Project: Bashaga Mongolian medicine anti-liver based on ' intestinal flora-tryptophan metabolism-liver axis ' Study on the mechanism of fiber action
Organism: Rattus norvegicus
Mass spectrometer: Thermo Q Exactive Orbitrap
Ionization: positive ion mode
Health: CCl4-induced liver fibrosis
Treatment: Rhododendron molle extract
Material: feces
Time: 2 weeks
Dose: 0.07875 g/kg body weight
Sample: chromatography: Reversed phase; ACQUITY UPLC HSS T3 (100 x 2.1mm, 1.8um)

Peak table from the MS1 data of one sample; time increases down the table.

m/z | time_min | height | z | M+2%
484.3845 | 8.39 | 7.0e5 | - | -
328.3209 | 8.39 | 1.5e5 | - | -
440.3586 | 8.43 | 6.3e5 | - | -
112.5200 | 8.43 | 4.0e5 | - | -
251.2370 | 8.43 | 2.5e5 | - | -
291.1954 | 8.43 | 1.7e5 | - | -
455.3153 | 8.46 | 1.7e6 | 1 | -
315.2531 | 8.46 | 1.6e6 | - | -
431.3251 | 8.46 | 1.6e6 | - | -
372.3836 | 8.46 | 1.5e6 | 1 | -
471.3451 | 8.46 | 1.2e6 | - | -
371.3673 | 8.46 | 1.1e6 | 1 | -
291.2529 | 8.46 | 6.6e5 | - | -
463.2818 | 8.46 | 6.4e5 | - | -
396.3325 | 8.46 | 6.3e5 | - | -
313.2352 | 8.46 | 5.9e5 | - | -
431.3523 | 8.46 | 4.5e5 | - | -
630.4417 | 8.46 | 4.4e5 | - | -
440.3242 | 8.46 | 3.8e5 | - | -
413.2666 | 8.46 | 3.4e5 | - | -
607.4558 | 8.46 | 2.8e5 | - | -
369.3152 | 8.46 | 2.7e5 | - | -
375.2510 | 8.46 | 1.6e5 | - | -
355.1777 | 8.50 | 2.5e6 | - | -
341.2840 | 8.50 | 1.3e6 | - | -
357.1733 | 8.50 | 9.9e5 | - | -
396.2043 | 8.50 | 9.7e5 | - | -
717.3952 | 8.50 | 8.0e5 | 1 | -
378.2317 | 8.50 | 7.9e5 | - | -
466.3312 | 8.50 | 6.6e5 | - | -
197.1538 | 8.50 | 6.5e5 | - | -
635.4550 | 8.50 | 6.4e5 | - | -
353.1773 | 8.50 | 5.2e5 | - | -
225.1850 | 8.50 | 4.7e5 | - | -
499.3402 | 8.50 | 4.7e5 | - | -
151.1119 | 8.50 | 4.6e5 | - | -
165.1275 | 8.50 | 4.6e5 | - | -
506.3243 | 8.50 | 4.5e5 | - | -
221.2263 | 8.50 | 3.9e5 | - | -
111.1172 | 8.50 | 3.8e5 | - | -
167.1432 | 8.50 | 3.6e5 | - | -
185.1538 | 8.50 | 3.5e5 | - | -
125.1327 | 8.50 | 3.3e5 | - | -
171.1380 | 8.50 | 3.3e5 | - | -
183.1381 | 8.50 | 3.1e5 | - | -
169.1224 | 8.50 | 3.1e5 | - | -
199.1694 | 8.50 | 3.0e5 | - | -
153.1274 | 8.50 | 3.0e5 | - | -
314.2874 | 8.50 | 2.7e5 | - | -
179.1796 | 8.50 | 2.5e5 | - | -
189.6194 | 8.50 | 2.3e5 | - | -
155.1067 | 8.50 | 2.3e5 | - | -
157.1224 | 8.50 | 2.2e5 | - | -
151.1482 | 8.50 | 1.8e5 | - | -
251.2006 | 8.50 | 1.8e5 | - | -
143.1068 | 8.50 | 1.8e5 | - | -
272.2583 | 8.53 | 1.1e6 | - | -
322.2739 | 8.53 | 8.3e5 | - | -
210.1328 | 8.53 | 7.3e5 | - | -
486.2957 | 8.53 | 6.1e5 | - | -
316.1832 | 8.53 | 5.9e5 | - | -
586.4159 | 8.53 | 5.2e5 | - | -
253.2162 | 8.53 | 4.2e5 | - | -
211.1694 | 8.53 | 4.1e5 | - | -
394.2035 | 8.53 | 3.9e5 | - | -
603.4254 | 8.53 | 3.5e5 | - | -
395.2407 | 8.53 | 2.7e5 | - | -
125.0963 | 8.53 | 2.1e5 | - | -
321.2417 | 8.53 | 1.8e5 | - | -
453.3574 | 8.57 | 4.7e5 | - | -
416.3238 | 8.57 | 1.8e5 | - | -
391.3205 | 8.61 | 1.8e6 | 1 | -
542.3897 | 8.61 | 6.4e5 | - | -
373.3101 | 8.61 | 3.0e5 | - | -
384.3834 | 8.61 | 3.0e5 | - | -
365.1361 | 8.61 | 1.8e5 | - | -
136.0217 | 8.61 | 1.7e5 | - | -
484.3422 | 8.64 | 1.5e6 | - | -
501.3554 | 8.64 | 8.7e5 | 1 | -
499.3767 | 8.64 | 6.7e5 | 1 | -
225.0910 | 8.64 | 5.2e5 | - | -
394.3311 | 8.64 | 4.9e5 | - | -
475.3262 | 8.64 | 4.6e5 | - | -
418.2692 | 8.64 | 4.3e5 | - | -
265.2526 | 8.64 | 3.7e5 | - | -
375.2897 | 8.64 | 3.4e5 | - | -
163.0755 | 8.64 | 3.1e5 | - | -
453.2982 | 8.64 | 2.3e5 | - | -
201.2346 | 8.64 | 2.3e5 | - | -
316.6849 | 8.64 | 2.2e5 | - | -
385.3093 | 8.64 | 2.2e5 | - | -
739.3768 | 8.64 | 2.2e5 | - | -
453.3186 | 8.68 | 1.4e6 | - | -
303.7007 | 8.68 | 1.1e6 | - | -
373.2732 | 8.68 | 1.0e6 | 1 | -
498.3637 | 8.68 | 9.8e5 | - | -
355.2631 | 8.68 | 6.8e5 | - | -
456.4048 | 8.68 | 4.7e5 | - | -
429.2992 | 8.68 | 1.8e5 | - | -
226.0121 | 8.68 | 1.6e5 | - | -
268.2633 | 8.68 | 1.6e5 | - | -
548.3711 | 8.71 | 2.2e6 | 1 | -
371.2952 | 8.71 | 1.2e6 | - | -
391.3356 | 8.71 | 7.6e5 | - | -
497.3228 | 8.71 | 4.9e5 | - | -
146.0601 | 8.71 | 4.3e5 | - | -
209.0961 | 8.71 | 3.7e5 | - | -
331.2628 | 8.71 | 3.1e5 | - | -
347.1649 | 8.71 | 2.6e5 | - | -
108.0233 | 8.71 | 2.4e5 | - | -
335.2193 | 8.71 | 2.4e5 | - | -
195.9938 | 8.71 | 2.1e5 | - | -
327.2679 | 8.71 | 1.9e5 | - | -
506.3609 | 8.75 | 6.3e5 | - | -
747.4422 | 8.75 | 6.1e5 | 1 | -
209.1899 | 8.75 | 5.6e5 | - | -
481.3288 | 8.75 | 4.8e5 | - | -
517.3885 | 8.75 | 3.5e5 | - | -
481.2930 | 8.75 | 2.9e5 | - | -
325.1832 | 8.75 | 2.3e5 | - | -
459.3101 | 8.75 | 2.3e5 | - | -
253.0973 | 8.75 | 1.8e5 | - | -
231.1745 | 8.75 | 1.7e5 | - | -
349.2349 | 8.79 | 2.1e6 | 1 | -
374.2251 | 8.79 | 1.8e6 | 2 | -
508.3765 | 8.79 | 1.6e6 | 1 | -
454.3375 | 8.79 | 1.2e6 | - | -
774.4839 | 8.79 | 9.7e5 | 1 | -
369.2788 | 8.79 | 8.5e5 | - | -
421.3463 | 8.79 | 6.2e5 | - | -
387.2890 | 8.79 | 5.8e5 | - | -
407.3305 | 8.79 | 4.7e5 | - | -
760.5034 | 8.79 | 2.6e5 | - | -
442.3759 | 8.79 | 2.0e5 | - | -
111.0444 | 8.79 | 1.8e5 | - | -
100.0130 | 8.79 | 1.5e5 | - | -
195.1746 | 8.82 | 1.8e6 | - | -
401.3050 | 8.82 | 1.7e6 | - | -
112.5200 | 8.82 | 5.4e5 | - | -
383.2227 | 8.82 | 3.9e5 | - | -
343.2303 | 8.82 | 3.3e5 | - | -
284.9108 | 8.82 | 2.6e5 | - | -
359.2793 | 8.82 | 2.4e5 | - | -
394.1895 | 8.82 | 1.9e5 | - | -
779.4386 | 8.82 | 1.9e5 | - | -
351.2893 | 8.86 | 2.2e6 | - | -
423.3256 | 8.86 | 1.8e6 | 1 | -
361.2737 | 8.86 | 1.6e6 | - | -
391.3206 | 8.86 | 1.1e6 | - | -
410.3115 | 8.86 | 1.1e6 | - | -
319.2244 | 8.86 | 9.6e5 | - | -
399.2716 | 8.86 | 4.1e5 | - | -
333.2788 | 8.86 | 3.8e5 | - | -
201.9759 | 8.86 | 3.4e5 | - | -
415.2834 | 8.86 | 2.2e5 | - | -
407.3154 | 8.86 | 2.0e5 | - | -
388.2224 | 8.86 | 1.6e5 | - | -
427.3893 | 8.90 | 1.8e6 | 1 | -
351.2527 | 8.90 | 9.6e5 | - | -
359.2582 | 8.90 | 6.8e5 | - | -
412.4147 | 8.90 | 6.6e5 | - | -
398.2425 | 8.90 | 5.2e5 | - | -
431.3144 | 8.90 | 3.6e5 | - | -
151.0755 | 8.90 | 3.0e5 | - | -
454.3634 | 8.90 | 2.6e5 | - | -
191.1067 | 8.90 | 2.5e5 | - | -
844.4889 | 8.90 | 2.5e5 | - | -
199.1806 | 8.90 | 2.0e5 | - | -
324.3262 | 8.90 | 1.9e5 | - | -
386.3500 | 8.90 | 1.7e5 | - | -
313.2736 | 8.93 | 1.8e6 | 1 | -
363.2893 | 8.93 | 1.8e6 | 1 | -
452.3135 | 8.93 | 1.7e6 | - | -
515.3192 | 8.93 | 1.7e6 | 1 | -
309.2423 | 8.93 | 8.5e5 | - | -
427.3209 | 8.93 | 8.3e5 | - | -
305.2474 | 8.93 | 7.8e5 | - | -
331.2843 | 8.93 | 7.8e5 | - | -
323.2579 | 8.93 | 6.2e5 | - | -
433.3313 | 8.93 | 6.2e5 | - | -
345.2810 | 8.93 | 6.0e5 | - | -
401.2684 | 8.93 | 5.3e5 | - | -
422.2426 | 8.93 | 3.8e5 | - | -
690.4037 | 8.93 | 2.3e5 | - | -
201.2350 | 8.93 | 2.3e5 | - | -
314.2686 | 8.93 | 1.9e5 | - | -
482.3241 | 8.97 | 2.2e6 | - | -
296.2584 | 8.97 | 1.7e6 | - | -
366.2849 | 8.97 | 8.1e5 | - | -
456.2759 | 8.97 | 7.5e5 | - | -
395.2404 | 8.97 | 4.2e5 | - | -
398.3992 | 8.97 | 3.6e5 | - | -
298.2741 | 8.97 | 2.6e5 | - | -
166.9909 | 8.97 | 2.0e5 | - | -
411.3623 | 9.00 | 1.5e6 | 1 | -
445.3680 | 9.00 | 1.0e6 | - | -
286.2740 | 9.00 | 9.2e5 | - | -
480.3349 | 9.00 | 7.8e5 | - | -
490.4254 | 9.00 | 7.3e5 | - | -
775.4371 | 9.00 | 6.1e5 | 1 | -
